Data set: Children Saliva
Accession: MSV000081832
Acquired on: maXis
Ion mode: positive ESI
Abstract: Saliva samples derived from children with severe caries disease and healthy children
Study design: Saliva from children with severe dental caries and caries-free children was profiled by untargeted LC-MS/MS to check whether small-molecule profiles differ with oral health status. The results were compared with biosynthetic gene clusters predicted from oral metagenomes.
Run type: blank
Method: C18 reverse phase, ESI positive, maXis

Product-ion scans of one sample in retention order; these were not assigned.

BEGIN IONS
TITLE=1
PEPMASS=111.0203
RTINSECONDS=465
100.008 100
97.008 85
101.013 69
98.962 67
111.023 23
100.933 15
END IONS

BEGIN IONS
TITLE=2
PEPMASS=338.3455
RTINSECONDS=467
319.304 100
336.318 55
82.075 49
239.240 37
318.284 36
137.059 34
184.087 30
267.245 29
81.071 28
156.146 28
153.161 27
95.079 24
320.309 24
298.317 23
177.157 22
210.876 22
242.855 20
322.317 20
END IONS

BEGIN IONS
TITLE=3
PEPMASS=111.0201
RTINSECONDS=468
111.018 100
91.011 61
100.009 40
98.008 39
77.996 38
83.045 34
88.006 28
END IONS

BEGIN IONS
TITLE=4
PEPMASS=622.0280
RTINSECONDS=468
622.031 100
540.012 14
283.108 6
228.914 6
329.952 6
435.994 5
263.200 5
458.002 5
272.054 4
287.942 4
274.931 4
455.987 4
203.073 4
394.963 4
433.960 4
411.993 4
310.938 4
168.007 4
END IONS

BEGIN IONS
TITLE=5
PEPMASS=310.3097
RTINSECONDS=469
310.313 100
186.881 27
191.032 23
254.873 22
227.908 21
226.122 20
99.123 19
280.117 18
308.290 16
268.994 8
212.222 3
END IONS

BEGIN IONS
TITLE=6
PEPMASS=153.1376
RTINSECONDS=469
153.136 100
110.064 27
END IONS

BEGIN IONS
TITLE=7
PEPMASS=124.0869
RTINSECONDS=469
124.088 100
123.088 12
124.155 9
END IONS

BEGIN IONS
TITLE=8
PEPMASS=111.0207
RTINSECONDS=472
111.020 100
97.955 33
END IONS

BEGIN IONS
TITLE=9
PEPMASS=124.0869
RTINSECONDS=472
124.087 100
123.092 31
123.116 6
124.286 2
END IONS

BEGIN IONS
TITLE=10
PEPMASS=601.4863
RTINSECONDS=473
601.486 100
215.000 13
197.012 13
164.978 13
307.886 13
109.099 13
477.851 13
583.508 12
229.000 11
231.040 11
581.437 11
449.294 11
289.186 10
598.571 10
180.986 10
199.002 9
249.076 9
264.127 9
END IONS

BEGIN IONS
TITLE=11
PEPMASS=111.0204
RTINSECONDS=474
109.018 100
106.016 82
97.950 78
100.011 68
98.959 50
END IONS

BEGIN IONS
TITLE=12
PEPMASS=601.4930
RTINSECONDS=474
164.989 100
178.996 87
120.995 68
229.999 62
162.968 61
211.983 58
164.966 53
267.090 49
580.909 46
233.056 45
283.097 45
598.929 44
254.825 43
449.297 36
195.004 35
262.072 35
403.088 35
553.781 34
END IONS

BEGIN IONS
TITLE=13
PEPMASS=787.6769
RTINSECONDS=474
184.074 100
787.671 28
196.998 8
281.108 7
293.172 6
129.050 6
675.868 6
721.750 6
234.080 6
785.636 6
265.137 5
785.454 5
449.264 5
355.299 4
389.200 4
214.033 4
534.382 4
784.503 4
END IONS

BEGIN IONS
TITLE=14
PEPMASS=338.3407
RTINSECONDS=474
123.112 100
223.241 94
322.324 91
254.862 76
303.306 72
336.254 71
198.193 63
298.166 62
121.097 48
125.096 18
285.206 15
END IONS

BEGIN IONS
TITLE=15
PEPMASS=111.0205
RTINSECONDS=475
100.009 100
90.004 88
END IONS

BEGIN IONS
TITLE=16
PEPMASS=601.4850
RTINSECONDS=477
601.486 100
583.550 19
165.988 18
252.956 17
584.565 17
268.183 17
178.995 16
326.869 16
435.303 16
255.039 14
213.008 14
192.107 13
289.183 13
180.974 13
198.993 13
282.113 13
281.089 12
196.015 12
END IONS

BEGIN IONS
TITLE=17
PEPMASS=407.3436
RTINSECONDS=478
184.073 100
264.263 36
356.286 10
185.070 9
399.856 7
398.872 7
259.168 6
405.398 6
369.122 6
265.273 6
184.100 5
351.369 5
405.223 5
262.246 5
391.350 4
272.266 4
253.796 3
268.711 1
END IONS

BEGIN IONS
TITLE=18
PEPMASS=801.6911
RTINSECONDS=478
184.073 100
801.680 20
799.662 9
769.671 6
798.686 4
186.068 3
685.457 3
265.235 3
348.237 3
185.076 3
508.314 3
729.042 2
782.410 2
375.961 2
370.793 2
701.832 2
423.185 2
686.442 2
END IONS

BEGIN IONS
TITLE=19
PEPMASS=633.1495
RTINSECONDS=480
633.150 100
373.106 16
101.081 13
301.067 11
604.404 11
462.434 11
85.101 11
447.133 11
228.033 10
365.208 10
617.462 10
403.305 9
244.881 9
355.078 9
227.044 9
602.476 9
217.076 8
357.059 8
END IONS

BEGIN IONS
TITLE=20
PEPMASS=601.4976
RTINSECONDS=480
179.001 100
214.987 89
180.981 67
263.098 52
166.904 51
213.005 51
197.014 50
181.011 48
253.018 47
164.986 47
590.408 42
278.958 41
559.359 40
240.072 38
282.153 37
373.216 36
252.016 35
267.076 35
END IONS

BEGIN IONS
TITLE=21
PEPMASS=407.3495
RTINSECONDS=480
184.072 100
264.270 66
265.267 14
246.154 14
257.012 12
405.193 12
399.346 10
377.250 8
185.073 7
349.342 6
265.778 3
349.775 2
END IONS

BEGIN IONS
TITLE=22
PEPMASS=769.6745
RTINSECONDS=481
769.671 100
179.002 19
228.999 6
164.990 5
198.987 5
194.994 5
435.284 4
214.986 3
195.991 3
196.971 3
180.984 3
184.073 3
281.105 3
181.978 2
234.049 2
198.003 2
210.987 2
249.084 2
END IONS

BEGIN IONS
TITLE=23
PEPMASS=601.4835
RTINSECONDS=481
601.488 100
194.999 17
179.001 16
249.078 16
213.008 16
229.000 16
197.010 14
215.987 14
198.018 12
222.001 12
199.045 12
583.505 11
219.015 11
311.179 11
236.027 11
164.997 10
322.066 10
599.369 10
END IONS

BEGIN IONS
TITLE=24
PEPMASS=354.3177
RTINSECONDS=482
331.302 100
354.318 94
332.306 28
147.082 17
313.293 14
99.062 13
157.097 7
259.226 6
339.241 6
315.301 6
181.039 6
207.093 6
111.065 5
295.237 5
251.260 5
117.072 5
352.319 5
253.237 4
END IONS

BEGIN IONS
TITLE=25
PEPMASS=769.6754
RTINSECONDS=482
769.673 100
179.000 26
229.002 12
197.010 12
194.996 11
213.009 10
210.992 8
196.977 8
230.002 6
180.977 6
181.003 5
195.995 5
212.985 5
199.990 5
328.270 4
183.000 4
297.104 4
435.291 4
END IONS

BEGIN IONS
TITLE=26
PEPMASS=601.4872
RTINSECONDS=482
601.485 100
184.072 19
164.984 16
197.010 15
179.002 14
194.999 13
213.002 11
598.999 11
267.177 9
447.260 9
327.281 8
218.034 8
180.001 8
448.272 8
249.086 8
451.282 8
198.991 8
301.079 7
END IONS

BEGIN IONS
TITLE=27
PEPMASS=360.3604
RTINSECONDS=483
360.360 100
349.837 19
190.903 16
303.321 5
301.686 4
170.941 4
END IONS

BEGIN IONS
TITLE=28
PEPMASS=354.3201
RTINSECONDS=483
354.318 100
331.303 77
332.305 33
313.293 21
352.351 14
97.098 12
79.020 9
141.056 8
145.105 8
135.081 8
147.085 7
246.932 7
85.106 7
141.111 6
314.255 6
99.061 6
333.315 6
100.124 6
END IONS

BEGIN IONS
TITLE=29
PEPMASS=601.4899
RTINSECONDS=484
601.484 100
179.005 17
164.980 12
279.182 8
283.080 8
263.105 8
230.048 7
197.009 7
557.467 7
182.993 7
599.582 7
165.982 7
252.986 7
509.898 7
267.089 6
299.078 6
349.237 6
425.157 6
END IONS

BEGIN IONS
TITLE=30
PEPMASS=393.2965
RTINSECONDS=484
393.296 100
207.095 53
391.239 40
149.026 36
283.141 35
184.075 31
391.315 29
167.031 27
264.267 25
131.002 25
171.990 25
165.164 19
177.089 18
356.090 15
END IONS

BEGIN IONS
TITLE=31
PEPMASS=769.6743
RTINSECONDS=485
769.673 100
179.000 20
197.012 18
164.985 16
194.997 10
267.091 8
281.107 7
184.072 7
180.001 7
228.998 6
213.004 6
214.987 5
210.990 5
180.986 5
230.001 5
435.283 4
417.278 4
385.336 3
END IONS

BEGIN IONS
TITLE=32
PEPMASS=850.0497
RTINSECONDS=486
807.999 100
850.048 35
184.074 29
794.608 25
809.009 24
635.994 18
415.184 16
282.285 16
847.710 15
308.958 15
173.018 14
847.662 14
736.468 13
507.245 12
847.608 12
197.012 11
673.524 11
814.689 11
END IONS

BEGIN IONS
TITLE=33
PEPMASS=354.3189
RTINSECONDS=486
354.317 100
331.306 48
332.305 25
313.291 14
147.080 8
333.304 6
99.061 6
314.294 5
127.096 4
101.042 4
296.223 4
95.014 3
350.308 3
130.070 3
213.171 3
295.268 3
101.061 3
332.382 3
END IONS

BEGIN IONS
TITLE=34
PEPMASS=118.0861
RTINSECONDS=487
118.086 100
118.058 12
118.122 12
118.179 6
END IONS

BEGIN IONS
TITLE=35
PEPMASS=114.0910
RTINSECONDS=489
114.091 100
75.947 10
END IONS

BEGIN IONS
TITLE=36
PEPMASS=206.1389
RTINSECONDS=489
206.138 100
109.063 17
163.962 12
END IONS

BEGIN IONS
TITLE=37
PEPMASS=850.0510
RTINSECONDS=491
808.004 100
184.076 85
850.042 27
239.006 24
313.182 18
523.945 18
236.981 18
847.687 17
185.074 17
185.116 16
434.310 16
564.354 16
258.985 16
847.512 15
284.106 15
846.694 15
179.029 15
572.019 15
END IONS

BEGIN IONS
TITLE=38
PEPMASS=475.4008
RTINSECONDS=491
475.394 100
112.117 43
83.059 40
99.113 35
225.125 32
251.059 30
178.999 30
458.499 30
137.039 29
450.075 26
359.359 26
446.816 26
391.307 25
411.988 23
277.143 22
208.952 22
436.912 20
419.210 18
END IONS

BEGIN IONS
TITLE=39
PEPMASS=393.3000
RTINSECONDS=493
393.297 100
149.026 30
207.093 25
385.657 23
184.075 22
150.051 22
198.035 21
341.767 19
177.090 17
326.891 17
370.781 17
214.055 16
239.121 15
264.279 15
391.384 15
283.154 15
279.189 15
167.037 13
END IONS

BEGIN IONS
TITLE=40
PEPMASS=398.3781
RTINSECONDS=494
338.339 100
339.341 26
303.301 11
212.201 8
321.318 7
211.843 5
338.395 5
205.197 5
248.249 5
352.887 5
296.227 5
340.353 5
153.128 5
127.144 4
133.019 4
268.261 4
334.824 3
251.258 3
END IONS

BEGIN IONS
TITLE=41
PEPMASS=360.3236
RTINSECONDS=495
360.320 100
191.906 20
117.965 18
184.893 15
333.146 15
165.169 15
247.868 14
299.152 12
358.359 12
283.130 11
219.996 10
214.013 10
323.238 9
127.031 8
END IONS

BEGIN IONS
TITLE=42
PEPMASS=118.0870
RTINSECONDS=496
118.087 100
118.116 23
118.156 15
END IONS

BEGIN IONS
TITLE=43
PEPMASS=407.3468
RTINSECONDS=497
184.071 100
264.269 32
93.070 15
186.106 14
391.338 12
172.014 12
398.339 11
367.312 10
405.235 9
265.282 9
405.337 8
376.062 7
END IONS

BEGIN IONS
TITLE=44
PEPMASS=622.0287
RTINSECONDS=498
622.030 100
475.989 12
227.923 8
93.070 8
433.984 7
311.945 7
261.996 6
253.253 6
620.341 6
558.032 5
150.051 5
351.965 5
249.929 5
393.983 5
277.151 5
373.960 5
289.934 5
540.010 5
END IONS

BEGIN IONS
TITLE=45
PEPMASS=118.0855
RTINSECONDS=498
118.085 100
98.006 20
END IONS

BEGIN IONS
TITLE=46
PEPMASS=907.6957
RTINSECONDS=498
601.483 100
433.304 94
602.492 50
577.397 48
228.999 39
178.999 34
300.968 34
745.589 33
210.993 32
402.065 32
434.293 29
194.991 28
475.407 27
435.293 26
305.981 25
603.479 25
601.419 24
219.160 24
END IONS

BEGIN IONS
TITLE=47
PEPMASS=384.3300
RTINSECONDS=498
384.325 100
293.107 21
337.228 19
382.326 18
319.296 16
201.076 14
339.326 4
END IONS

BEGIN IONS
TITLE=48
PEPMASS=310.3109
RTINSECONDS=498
310.310 100
308.209 38
137.132 35
141.162 35
250.250 33
269.150 25
207.172 20
181.022 19
123.040 18
127.134 18
234.203 17
276.039 17
206.129 11
212.204 9
END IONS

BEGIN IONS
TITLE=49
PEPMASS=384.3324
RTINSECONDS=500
384.330 100
338.344 18
263.080 14
305.200 13
310.823 12
281.288 12
128.964 11
237.132 10
187.094 10
113.058 9
114.090 9
319.143 9
359.823 8
340.244 8
382.326 7
352.303 5
END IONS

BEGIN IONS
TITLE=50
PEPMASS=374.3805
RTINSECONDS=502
374.379 100
116.069 11
162.115 11
281.035 10
268.306 10
372.284 10
235.055 9
357.077 9
237.976 8
298.218 6
321.264 6
297.686 3
END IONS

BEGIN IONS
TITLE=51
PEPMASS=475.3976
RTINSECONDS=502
475.396 100
137.005 40
121.017 30
308.268 28
251.048 27
417.198 22
175.098 22
317.211 21
433.298 20
363.179 19
461.435 16
408.340 12
310.215 10
291.188 9
207.964 6
209.072 4
END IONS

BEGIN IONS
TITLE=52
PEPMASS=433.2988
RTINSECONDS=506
433.293 100
197.006 41
194.996 24
179.996 23
196.976 23
215.991 21
415.119 18
180.999 18
214.971 17
197.992 16
195.995 16
129.032 16
431.157 15
431.336 15
417.431 14
393.012 13
390.049 12
164.984 5
END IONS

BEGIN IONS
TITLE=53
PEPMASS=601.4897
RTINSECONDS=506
601.485 100
180.980 20
178.999 16
197.011 14
229.001 14
281.107 9
196.975 8
213.005 8
194.997 7
283.082 7
164.984 6
231.991 5
165.987 5
265.073 4
269.083 4
297.104 4
214.011 4
441.280 4
END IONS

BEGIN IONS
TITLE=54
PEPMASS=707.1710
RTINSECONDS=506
707.162 100
298.089 23
447.141 20
223.067 19
286.009 16
373.096 16
196.973 13
225.048 12
341.010 12
282.279 12
141.150 12
251.161 11
328.982 11
299.060 11
687.433 11
642.883 11
654.134 11
521.571 10
END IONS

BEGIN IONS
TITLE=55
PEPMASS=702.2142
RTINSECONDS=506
371.104 100
446.112 68
445.116 58
285.010 42
355.067 42
356.072 40
678.482 37
299.064 36
429.081 30
267.000 26
225.057 25
341.086 24
224.057 24
282.275 23
211.002 23
447.117 22
179.022 22
281.050 22
END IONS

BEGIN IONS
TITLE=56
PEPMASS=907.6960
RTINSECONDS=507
601.486 100
602.488 96
433.297 93
179.000 35
747.578 34
745.578 31
603.481 29
249.078 29
604.476 20
435.298 19
434.301 17
307.204 16
475.402 14
240.000 14
889.678 14
578.405 13
577.397 12
746.570 12
END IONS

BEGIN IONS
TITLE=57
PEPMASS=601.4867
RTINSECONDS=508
601.486 100
179.000 32
164.987 13
267.090 13
197.013 11
194.999 10
228.999 9
281.102 8
214.985 7
268.086 7
180.993 7
199.011 7
213.001 6
230.001 5
217.021 5
211.000 4
237.999 4
239.069 4
END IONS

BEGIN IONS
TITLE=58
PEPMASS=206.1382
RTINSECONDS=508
206.141 100
151.092 15
188.088 11
142.123 8
76.071 4
END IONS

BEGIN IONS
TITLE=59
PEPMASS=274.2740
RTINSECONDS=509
274.273 100
218.102 10
END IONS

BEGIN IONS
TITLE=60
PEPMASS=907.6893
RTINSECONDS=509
601.486 100
433.301 69
602.485 55
307.212 41
746.581 24
475.392 21
603.484 18
239.002 14
745.591 13
476.419 12
164.985 12
180.980 10
747.598 10
229.000 10
197.009 10
434.298 10
435.293 10
323.092 9
END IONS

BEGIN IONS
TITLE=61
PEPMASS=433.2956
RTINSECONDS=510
157.011 100
179.000 95
214.982 91
284.267 84
197.026 74
213.007 72
266.166 67
392.199 62
405.399 62
297.184 58
263.086 56
166.983 54
180.977 53
416.189 52
249.038 51
268.097 51
408.296 51
395.387 50
END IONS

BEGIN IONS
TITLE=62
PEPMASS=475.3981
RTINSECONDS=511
475.404 100
240.115 34
398.072 32
221.091 31
177.151 30
171.009 30
139.145 29
431.251 29
196.976 28
434.284 27
85.068 25
473.246 24
264.110 24
345.325 23
407.300 21
391.310 21
458.247 21
123.114 20
END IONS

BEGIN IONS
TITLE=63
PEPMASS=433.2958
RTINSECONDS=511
433.302 100
178.999 35
229.004 25
164.987 22
213.010 21
155.180 20
194.997 20
184.989 19
417.465 19
210.991 18
197.014 17
214.984 16
375.167 16
214.007 15
249.100 15
267.085 15
431.420 15
132.980 14
END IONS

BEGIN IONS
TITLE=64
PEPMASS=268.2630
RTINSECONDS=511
268.259 100
251.203 50
95.084 44
183.041 40
250.229 39
241.144 37
117.081 36
226.256 30
127.149 30
249.186 27
246.006 21
END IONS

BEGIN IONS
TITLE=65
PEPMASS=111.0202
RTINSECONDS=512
107.469 100
END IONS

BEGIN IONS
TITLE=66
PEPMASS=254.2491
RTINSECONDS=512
201.131 100
123.085 93
97.096 87
219.211 86
236.128 85
169.120 76
210.154 76
217.197 68
214.250 63
236.247 57
237.217 57
199.108 52
109.098 48
219.156 44
214.121 40
237.156 37
237.184 35
138.135 27
END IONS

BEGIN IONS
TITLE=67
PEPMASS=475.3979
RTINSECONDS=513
475.399 100
205.106 47
171.013 36
221.098 34
434.296 32
195.000 30
473.359 26
392.307 25
240.133 23
121.005 19
210.008 18
429.416 18
433.302 17
155.022 16
179.182 16
111.113 16
430.320 16
335.190 15
END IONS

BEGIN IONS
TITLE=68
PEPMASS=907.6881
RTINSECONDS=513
601.482 100
433.298 59
602.487 56
434.299 22
307.209 21
745.577 18
263.093 17
603.487 14
194.997 13
578.412 11
434.268 11
309.077 11
475.397 10
435.300 10
677.476 8
747.590 8
215.005 8
436.299 8
END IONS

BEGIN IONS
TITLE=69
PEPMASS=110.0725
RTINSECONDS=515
110.074 100
93.047 16
END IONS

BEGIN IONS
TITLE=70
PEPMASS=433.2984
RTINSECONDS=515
433.294 100
179.000 23
213.007 18
230.003 15
214.005 15
166.985 14
236.019 13
353.197 12
197.009 12
267.090 11
417.281 11
431.195 11
228.999 11
194.998 11
196.969 10
180.999 10
210.989 10
351.193 10
END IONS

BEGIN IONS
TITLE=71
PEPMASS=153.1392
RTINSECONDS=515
153.138 100
152.080 28
153.113 24
152.116 15
153.088 9
153.068 2
END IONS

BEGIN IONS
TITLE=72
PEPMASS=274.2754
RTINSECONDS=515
175.159 100
169.085 80
107.073 70
236.051 70
202.129 68
176.104 51
167.178 47
239.126 22
END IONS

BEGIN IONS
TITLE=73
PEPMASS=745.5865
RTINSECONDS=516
745.583 100
238.999 39
224.992 35
663.439 28
270.993 22
743.641 22
184.070 20
179.003 20
741.619 19
240.980 18
598.513 17
280.030 17
341.113 16
742.651 16
677.480 16
245.129 16
645.481 16
661.448 15
END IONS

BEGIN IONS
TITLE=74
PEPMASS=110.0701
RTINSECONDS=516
110.069 100
108.518 31
99.513 27
90.507 24
101.287 7
89.283 4
END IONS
